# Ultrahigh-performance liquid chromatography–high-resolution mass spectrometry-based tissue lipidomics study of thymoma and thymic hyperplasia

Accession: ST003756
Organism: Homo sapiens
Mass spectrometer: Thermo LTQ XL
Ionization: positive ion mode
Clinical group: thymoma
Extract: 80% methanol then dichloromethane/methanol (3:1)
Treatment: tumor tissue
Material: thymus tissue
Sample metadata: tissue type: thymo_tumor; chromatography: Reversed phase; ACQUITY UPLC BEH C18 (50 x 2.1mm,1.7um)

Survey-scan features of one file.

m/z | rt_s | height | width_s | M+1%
703.496 | 393 | 4.3e4 | 18 | -
703.475 | 393 | 3.7e4 | 15 | -
703.405 | 393 | 2.3e4 | 9 | 91
703.305 | 393 | 1.4e4 | 6 | 45
703.289 | 393 | 1.3e4 | 13 | 61
704.097 | 393 | 1.0e4 | 7 | 128
715.549 | 394 | 4.4e4 | 13 | 80
703.429 | 394 | 2.6e4 | 9 | 50
1066.833 | 394 | 2.3e4 | 9 | 135
703.396 | 394 | 2.0e4 | 15 | 122
703.276 | 394 | 1.2e4 | 10 | 64
703.991 | 394 | 1.2e4 | 12 | 86
703.904 | 394 | 1.1e4 | 12 | 89
703.933 | 394 | 1.0e4 | 12 | 124
703.526 | 395 | 9.5e4 | 17 | 41
703.515 | 395 | 9.0e4 | 8 | 43
703.633 | 395 | 8.9e4 | 14 | 46
156.352 | 395 | 3.4e4 | 4 | -
703.420 | 395 | 2.7e4 | 12 | 74
704.653 | 395 | 2.2e4 | 6 | 38
704.461 | 395 | 1.6e4 | 13 | -
703.204 | 395 | 1.2e4 | 7 | -
890.571 | 395 | 1.1e4 | 8 | 71
703.283 | 395 | 1.1e4 | 6 | -
705.377 | 395 | 9.3e3 | 16 | 68
703.217 | 395 | 9.2e3 | 13 | -
766.572 | 396 | 3.7e4 | 22 | 50
685.565 | 396 | 2.7e4 | 10 | 34
708.554 | 396 | 2.0e4 | 9 | -
703.949 | 396 | 1.4e4 | 9 | 112
702.574 | 396 | 1.2e4 | 13 | 43
704.027 | 396 | 1.2e4 | 15 | 93
703.863 | 396 | 1.2e4 | 13 | 93
703.225 | 396 | 1.1e4 | 14 | 67
704.006 | 396 | 9.3e3 | 12 | 99
703.256 | 396 | 9.2e3 | 12 | -
156.241 | 397 | 4.6e4 | 6 | -
176.021 | 397 | 2.5e4 | 12 | -
703.848 | 397 | 2.4e4 | 12 | 47
703.308 | 397 | 1.7e4 | 13 | 82
703.298 | 397 | 1.6e4 | 8 | 108
703.892 | 397 | 1.1e4 | 14 | 128
704.018 | 397 | 1.1e4 | 7 | 108
703.982 | 397 | 1.0e4 | 9 | 97
703.174 | 397 | 1.0e4 | 7 | -
704.846 | 397 | 9.7e3 | 8 | -
703.918 | 398 | 1.7e4 | 12 | 85
176.146 | 398 | 1.6e4 | 18 | -
703.871 | 398 | 1.5e4 | 12 | 59
703.332 | 398 | 1.4e4 | 11 | 137
703.233 | 398 | 1.1e4 | 8 | 63
703.241 | 398 | 1.0e4 | 11 | 72
705.519 | 398 | 1.0e4 | 8 | 72
704.010 | 398 | 1.0e4 | 6 | 100
704.036 | 398 | 1.0e4 | 10 | -
175.896 | 399 | 3.7e4 | 18 | 16
716.553 | 399 | 2.8e4 | 12 | -
196.866 | 399 | 2.4e4 | 11 | -
703.318 | 399 | 1.6e4 | 12 | 103
703.262 | 399 | 1.3e4 | 11 | -
704.342 | 399 | 1.1e4 | 10 | 156
704.190 | 399 | 1.1e4 | 9 | -
184.073 | 399 | 1.1e4 | 11 | -
703.925 | 399 | 1.0e4 | 11 | 74
703.503 | 400 | 5.7e4 | 14 | 43
703.432 | 400 | 3.3e4 | 10 | 47
704.669 | 400 | 2.1e4 | 12 | 37
703.783 | 400 | 1.7e4 | 14 | 77
703.911 | 400 | 1.6e4 | 11 | 71
703.361 | 400 | 1.6e4 | 15 | 188
703.897 | 400 | 1.6e4 | 5 | 94
703.375 | 400 | 1.6e4 | 9 | 87
706.515 | 400 | 1.5e4 | 15 | -
703.248 | 400 | 1.5e4 | 5 | 130
703.833 | 400 | 1.4e4 | 11 | 68
705.747 | 400 | 1.4e4 | 13 | 47
703.941 | 400 | 1.2e4 | 12 | 103
703.965 | 400 | 1.1e4 | 8 | 97
704.117 | 400 | 1.0e4 | 11 | 129
704.607 | 400 | 8.1e4 | 13 | 25
703.657 | 400 | 6.0e4 | 12 | 36
703.389 | 400 | 2.2e4 | 13 | 131
703.340 | 400 | 1.8e4 | 10 | 105
703.369 | 400 | 1.7e4 | 14 | 47
703.820 | 400 | 1.5e4 | 14 | -
766.539 | 400 | 1.4e4 | 7 | 46
703.210 | 400 | 1.2e4 | 8 | -
703.974 | 400 | 1.1e4 | 11 | 82
704.213 | 400 | 1.0e4 | 9 | -
429.140 | 400 | 1.0e4 | 7 | -
748.526 | 401 | 5.5e4 | 15 | 43
703.769 | 401 | 1.9e4 | 17 | 54
704.476 | 401 | 1.3e4 | 16 | -
198.749 | 401 | 9.4e3 | 12 | -
703.446 | 402 | 2.8e4 | 10 | 47
707.556 | 402 | 2.1e4 | 6 | -
768.590 | 402 | 1.7e4 | 11 | 54
704.398 | 402 | 1.0e4 | 5 | 120
536.502 | 404 | 5.5e4 | 10 | 34
185.376 | 404 | 2.1e4 | 9 | -
755.050 | 404 | 1.8e4 | 9 | -
862.621 | 405 | 8.0e4 | 11 | 50
703.537 | 405 | 6.3e4 | 4 | -
782.474 | 405 | 5.9e4 | 16 | 53
721.584 | 405 | 5.9e4 | 13 | -
704.612 | 405 | 3.9e4 | 8 | 22
703.663 | 405 | 3.5e4 | 5 | -
733.527 | 405 | 1.1e4 | 6 | -
732.508 | 405 | 1.1e4 | 5 | -
185.492 | 405 | 9.3e3 | 9 | -
783.538 | 406 | 1.1e5 | 13 | 26
782.717 | 406 | 4.3e4 | 14 | -
783.670 | 406 | 3.4e4 | 13 | -
732.588 | 406 | 2.4e4 | 7 | -
782.334 | 406 | 2.3e4 | 10 | 70
783.793 | 406 | 1.4e4 | 12 | -
782.850 | 406 | 1.4e4 | 14 | 69
198.736 | 406 | 1.3e4 | 7 | -
782.499 | 407 | 7.3e4 | 6 | 78
782.651 | 407 | 6.9e4 | 6 | 53
782.667 | 407 | 6.3e4 | 15 | 42
782.466 | 407 | 6.2e4 | 13 | 50
782.697 | 407 | 4.8e4 | 9 | 58
783.501 | 407 | 3.5e4 | 6 | 30
783.405 | 407 | 1.7e4 | 11 | 93
793.560 | 407 | 1.5e4 | 13 | -
782.890 | 407 | 1.4e4 | 5 | -
782.909 | 407 | 1.3e4 | 14 | 130
782.965 | 407 | 1.3e4 | 11 | -
782.983 | 407 | 1.2e4 | 5 | -
785.690 | 407 | 1.0e4 | 8 | -
899.537 | 407 | 1.0e4 | 16 | -
195.645 | 408 | 5.6e4 | 14 | 20
173.795 | 408 | 5.2e4 | 4 | -
196.866 | 408 | 4.1e4 | 9 | -
783.633 | 408 | 3.9e4 | 15 | 42
173.906 | 408 | 3.1e4 | 6 | -
805.550 | 408 | 2.9e4 | 13 | -
818.601 | 408 | 2.7e4 | 13 | 67
195.895 | 408 | 2.6e4 | 15 | -
195.770 | 408 | 2.6e4 | 11 | -
782.815 | 408 | 2.5e4 | 8 | 53
716.566 | 408 | 2.0e4 | 10 | 43
782.285 | 408 | 2.0e4 | 13 | -
755.553 | 408 | 1.8e4 | 13 | 48
794.953 | 408 | 1.7e4 | 17 | -
965.570 | 408 | 1.4e4 | 9 | -
782.232 | 408 | 1.4e4 | 10 | -
783.377 | 408 | 1.4e4 | 7 | 163
783.752 | 408 | 1.3e4 | 7 | -
174.017 | 408 | 1.3e4 | 8 | -
782.180 | 408 | 1.3e4 | 14 | -
617.966 | 408 | 1.3e4 | 7 | -
783.872 | 408 | 1.2e4 | 7 | -
784.896 | 408 | 1.1e4 | 8 | -
783.844 | 408 | 1.1e4 | 5 | 78
782.211 | 408 | 1.1e4 | 14 | -
315.292 | 408 | 1.0e4 | 9 | -
782.143 | 408 | 1.0e4 | 12 | -
241.395 | 408 | 9.9e3 | 9 | -
722.587 | 409 | 2.5e4 | 13 | -
198.740 | 409 | 2.5e4 | 7 | -
782.253 | 409 | 1.7e4 | 11 | -
781.573 | 409 | 1.6e4 | 13 | 86
783.002 | 409 | 1.3e4 | 7 | 87
826.591 | 409 | 1.3e4 | 11 | -
820.521 | 409 | 1.2e4 | 13 | -
782.115 | 409 | 1.2e4 | 8 | -
782.878 | 409 | 1.8e4 | 10 | 81
785.118 | 409 | 1.8e4 | 12 | 35
782.297 | 409 | 1.8e4 | 13 | 144
722.510 | 409 | 1.8e4 | 13 | 65
782.133 | 409 | 1.5e4 | 10 | -
783.775 | 409 | 1.4e4 | 10 | -
783.018 | 409 | 1.4e4 | 6 | 82
782.094 | 409 | 1.2e4 | 10 | -
783.125 | 409 | 1.1e4 | 10 | -
783.087 | 409 | 9.3e3 | 10 | 148
782.657 | 410 | 6.1e4 | 16 | 52
784.552 | 410 | 4.0e4 | 10 | -
782.395 | 410 | 3.3e4 | 8 | 97
782.324 | 410 | 2.5e4 | 12 | 94
782.343 | 410 | 2.0e4 | 13 | 108
783.694 | 410 | 2.0e4 | 12 | -
782.261 | 410 | 1.9e4 | 11 | 101
783.807 | 410 | 1.7e4 | 9 | -
782.223 | 410 | 1.7e4 | 11 | -
794.058 | 410 | 1.6e4 | 10 | -
786.595 | 410 | 1.5e4 | 9 | -
429.149 | 410 | 1.5e4 | 9 | -
782.956 | 410 | 1.3e4 | 8 | 66
783.827 | 410 | 1.2e4 | 9 | -
782.920 | 410 | 1.1e4 | 9 | 73
782.937 | 410 | 1.1e4 | 10 | -
782.196 | 410 | 9.8e3 | 11 | -
783.782 | 410 | 9.4e3 | 13 | -
782.490 | 411 | 7.6e4 | 14 | 51
804.547 | 411 | 4.2e4 | 13 | -
784.541 | 411 | 3.2e4 | 6 | -
782.310 | 411 | 2.5e4 | 7 | 106
